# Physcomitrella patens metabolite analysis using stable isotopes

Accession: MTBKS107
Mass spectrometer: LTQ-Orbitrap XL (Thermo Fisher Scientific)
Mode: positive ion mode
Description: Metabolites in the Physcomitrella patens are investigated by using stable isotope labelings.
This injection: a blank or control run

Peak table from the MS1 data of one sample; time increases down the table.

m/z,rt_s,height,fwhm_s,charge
353.145,2269,3.4e3,36,-
169.086,2271,1.1e4,1171,-
211.133,2271,9.4e3,1295,-
241.180,2271,8.7e3,26,-
280.129,2271,6.0e3,200,-
316.175,2271,5.6e3,58,-
560.307,2271,5.3e3,112,-
578.390,2271,5.3e3,270,-
588.374,2271,5.1e3,89,-
505.320,2271,4.9e3,36,-
344.316,2271,4.5e3,23,-
376.306,2271,4.2e3,48,-
389.236,2271,4.1e3,36,-
284.186,2271,3.8e3,33,-
646.380,2271,3.1e3,23,-
634.416,2271,3.1e3,40,-
188.642,2271,3.1e3,15,-
213.112,2274,6.3e3,710,-
299.149,2274,4.7e3,236,-
209.117,2274,3.7e3,41,-
582.348,2274,3.1e3,64,-
432.238,2279,1.2e4,10,-
346.285,2279,4.4e3,45,-
521.315,2279,4.0e3,51,-
514.301,2279,3.6e3,51,-
144.982,2281,5.0e3,175,-
257.175,2281,4.6e3,36,-
342.300,2281,4.0e3,33,-
343.175,2281,3.7e3,46,-
281.211,2281,3.6e3,13,-
262.165,2281,3.5e3,43,-
232.980,2284,7.8e3,23,-
417.248,2284,4.2e3,18,-
155.143,2284,3.6e3,56,-
125.986,2284,3.6e3,13,-
415.233,2284,3.5e3,36,-
566.317,2287,4.0e3,28,-
346.186,2287,3.8e3,49,-
481.156,2287,3.2e3,10,-
436.309,2289,4.8e3,76,-
